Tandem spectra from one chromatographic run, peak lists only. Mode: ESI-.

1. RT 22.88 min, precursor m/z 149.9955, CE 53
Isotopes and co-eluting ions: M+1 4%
60.004 76
66.881 84
93.073 100
125.974 95

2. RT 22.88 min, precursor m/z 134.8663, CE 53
53.980 8
65.015 23
89.025 22
92.026 58
134.867 100

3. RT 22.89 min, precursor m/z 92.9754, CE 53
65.999 87
77.263 100
79.450 100

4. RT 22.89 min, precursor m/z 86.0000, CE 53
57.895 20
73.444 18
86.000 100

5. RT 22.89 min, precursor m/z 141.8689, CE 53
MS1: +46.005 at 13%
57.373 76
63.851 61
81.393 61
91.990 100

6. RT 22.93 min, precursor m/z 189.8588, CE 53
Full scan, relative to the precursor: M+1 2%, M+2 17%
61.988 100
91.992 3
143.867 61
161.877 40
189.859 8

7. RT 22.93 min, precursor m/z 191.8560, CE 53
50.939 5
61.988 100
144.038 6
145.863 39
163.874 29
191.855 8

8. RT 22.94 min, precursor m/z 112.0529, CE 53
51.071 8
61.108 7
64.147 7
77.944 9
84.169 9
97.572 9
112.053 100

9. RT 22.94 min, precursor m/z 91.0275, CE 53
52.724 88
62.867 83
63.652 83
63.931 100
78.469 89
82.754 100

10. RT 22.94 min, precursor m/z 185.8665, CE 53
57.976 13
61.988 100
101.989 12
139.874 78
157.885 45

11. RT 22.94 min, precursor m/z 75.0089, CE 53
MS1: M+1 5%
57.064 7
62.843 7
70.008 8
75.009 100

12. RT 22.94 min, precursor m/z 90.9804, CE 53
53.101 71
54.566 90
59.274 100
73.824 92
76.986 82

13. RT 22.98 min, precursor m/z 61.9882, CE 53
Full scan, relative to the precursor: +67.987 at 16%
61.988 100

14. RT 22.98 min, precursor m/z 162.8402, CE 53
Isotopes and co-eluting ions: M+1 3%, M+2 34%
61.988 32
69.972 6
91.992 11
162.840 100

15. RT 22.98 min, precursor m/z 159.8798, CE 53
55.025 9
61.988 100
73.074 11
83.869 10
141.870 47
157.069 11
159.880 36

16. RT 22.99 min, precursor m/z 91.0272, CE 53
72.892 84
80.313 89
80.793 100
81.608 90

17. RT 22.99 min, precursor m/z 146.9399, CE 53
61.988 100

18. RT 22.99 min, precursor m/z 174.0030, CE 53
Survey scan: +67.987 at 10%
61.988 100
91.990 10
95.018 6
97.008 7

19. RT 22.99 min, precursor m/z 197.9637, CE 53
61.988 100
68.996 12
100.966 4
129.989 5
136.891 5
168.949 5

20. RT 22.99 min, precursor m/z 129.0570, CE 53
55.988 9
66.061 10
73.881 14
84.944 100

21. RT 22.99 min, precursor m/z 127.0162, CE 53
51.190 8
55.341 7
59.253 7
70.448 8
73.503 7
82.947 100
86.711 8
91.991 11

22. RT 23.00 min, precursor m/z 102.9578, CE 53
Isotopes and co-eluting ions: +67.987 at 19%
54.326 98
56.831 92
57.401 97
59.422 100
70.554 99

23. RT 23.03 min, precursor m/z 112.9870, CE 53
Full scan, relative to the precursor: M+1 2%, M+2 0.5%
68.996 100
112.987 4

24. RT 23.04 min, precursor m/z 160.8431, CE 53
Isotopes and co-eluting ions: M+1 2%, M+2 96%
51.193 3
51.637 3
55.964 3
68.054 4
75.570 4
100.162 4
108.150 4
118.470 4
125.335 4
147.252 4
147.767 4
160.843 100

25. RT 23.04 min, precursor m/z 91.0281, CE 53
57.048 90
63.812 100
64.755 88
71.186 98
75.538 100
79.918 95
86.723 100

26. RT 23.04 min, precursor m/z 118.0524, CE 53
53.981 48
74.025 100

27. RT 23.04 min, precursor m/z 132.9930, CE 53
68.996 100
71.065 17
82.019 14
91.992 26
98.891 14
111.122 17
115.005 20

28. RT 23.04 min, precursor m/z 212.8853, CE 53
61.988 63
62.275 15
88.419 16
99.883 15
104.241 17
114.192 15
120.900 100

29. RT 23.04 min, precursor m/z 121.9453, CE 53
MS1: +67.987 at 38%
61.988 100
82.111 11
91.992 27
94.031 28

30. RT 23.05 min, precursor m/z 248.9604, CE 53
52.058 49
91.989 100
146.908 63
214.898 65

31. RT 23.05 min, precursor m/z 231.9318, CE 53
61.988 100
69.445 10
81.712 11
83.156 11
85.304 10
87.535 12
96.229 11
99.927 23
111.999 14

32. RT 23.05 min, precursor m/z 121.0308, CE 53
53.748 19
54.541 14
57.558 15
59.944 16
65.721 17
74.929 20
116.539 18
117.673 21
121.031 100

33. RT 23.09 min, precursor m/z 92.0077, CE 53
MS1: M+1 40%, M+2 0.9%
51.033 100
69.924 99

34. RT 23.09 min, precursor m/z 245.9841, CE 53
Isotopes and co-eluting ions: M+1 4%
61.988 100

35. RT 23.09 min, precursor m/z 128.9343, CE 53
84.944 100
87.092 10
91.991 15
117.007 11

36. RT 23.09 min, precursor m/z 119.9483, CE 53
59.636 4
61.988 100
62.491 5
72.433 3
80.266 4
80.649 4
84.355 3
92.195 4
113.504 4

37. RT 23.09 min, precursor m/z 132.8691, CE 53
60.672 8
68.996 53
71.014 11
132.869 100

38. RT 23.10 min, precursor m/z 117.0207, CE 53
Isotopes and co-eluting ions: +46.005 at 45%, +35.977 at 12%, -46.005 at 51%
51.744 24
52.603 31
63.219 28
65.523 32
73.030 100
99.927 63

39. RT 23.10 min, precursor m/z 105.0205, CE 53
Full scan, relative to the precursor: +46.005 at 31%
54.328 9
57.806 10
59.014 100
60.407 8
71.125 11
91.992 15

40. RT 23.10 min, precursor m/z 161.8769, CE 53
58.466 23
66.195 25
76.126 28
91.990 53
95.276 25
100.401 27
143.866 100
161.877 51

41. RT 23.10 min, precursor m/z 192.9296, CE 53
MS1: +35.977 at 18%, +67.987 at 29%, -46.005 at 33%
61.988 100
91.990 70

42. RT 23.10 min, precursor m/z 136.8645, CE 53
52.262 17
58.222 19
66.060 18
93.036 27
96.600 20
122.634 22
122.670 23
136.864 100

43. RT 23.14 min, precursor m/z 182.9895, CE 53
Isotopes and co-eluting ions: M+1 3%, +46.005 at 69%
68.996 100
112.987 26

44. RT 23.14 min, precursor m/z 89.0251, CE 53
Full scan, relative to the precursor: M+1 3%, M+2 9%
71.014 5
75.889 2
87.010 3
89.025 100

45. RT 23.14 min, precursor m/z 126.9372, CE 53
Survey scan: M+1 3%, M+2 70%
56.002 5
82.947 100
91.994 6

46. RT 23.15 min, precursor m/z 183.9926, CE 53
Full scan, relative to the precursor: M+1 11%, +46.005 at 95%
57.976 14
68.082 7
68.996 100
69.999 52
112.987 8
113.990 16
178.952 8

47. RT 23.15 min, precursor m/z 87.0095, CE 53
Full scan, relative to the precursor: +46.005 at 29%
51.238 44
54.432 48
54.769 44
59.693 50
59.819 49
76.915 57
87.009 100

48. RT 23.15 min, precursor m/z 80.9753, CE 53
57.312 100
64.325 92

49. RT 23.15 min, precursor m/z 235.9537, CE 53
51.126 4
57.684 4
61.988 100
79.266 4
111.397 4
149.592 4
149.770 4

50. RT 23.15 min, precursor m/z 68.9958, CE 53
69.010 100

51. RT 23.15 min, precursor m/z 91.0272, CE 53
51.492 83
69.024 100

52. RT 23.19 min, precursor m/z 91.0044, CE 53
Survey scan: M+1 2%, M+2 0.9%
50.984 78
57.622 95
64.530 100

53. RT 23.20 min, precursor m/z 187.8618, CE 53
61.988 100
141.869 60
159.880 38
187.862 5

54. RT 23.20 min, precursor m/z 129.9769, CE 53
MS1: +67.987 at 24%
61.988 100
91.991 3

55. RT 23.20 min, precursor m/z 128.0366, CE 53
60.568 28
63.901 26
68.209 23
69.111 24
79.400 25
123.252 27
128.037 100

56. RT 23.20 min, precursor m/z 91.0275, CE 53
56.334 72
65.917 97
68.707 100
76.623 86
82.680 91
91.030 84

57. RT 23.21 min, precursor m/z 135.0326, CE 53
65.014 44
89.025 63
92.026 100
135.033 95

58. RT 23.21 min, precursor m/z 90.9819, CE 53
52.684 93
53.954 100
54.079 88
62.362 98
63.287 93

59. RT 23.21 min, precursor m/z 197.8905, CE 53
50.714 4
61.988 100
64.294 4
68.996 12
79.831 5
102.164 5
188.942 5

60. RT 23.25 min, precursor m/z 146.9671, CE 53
61.988 100

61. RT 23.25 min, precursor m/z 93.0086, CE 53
65.589 81
93.011 100

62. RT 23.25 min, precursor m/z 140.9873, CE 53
60.748 81
67.957 92
71.129 83
71.521 77
78.572 90
79.144 79
79.350 90
84.215 92
89.507 88
131.231 100

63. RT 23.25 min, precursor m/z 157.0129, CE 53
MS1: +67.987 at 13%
58.892 25
89.025 100
91.991 31
103.135 28

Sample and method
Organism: Mus musculus
Mass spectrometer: Thermo Q Exactive Orbitrap
Treatment: intracerebroventricular leptin
Dose: 3 µg per mouse
Material: duodenum intestinal content
Time: 4 h after injection
Run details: chromatography: HILIC; Merck SeQuant ZIC-HILIC (150 x 2.1 mm, 5 µm); treatment group: Leptin
Title: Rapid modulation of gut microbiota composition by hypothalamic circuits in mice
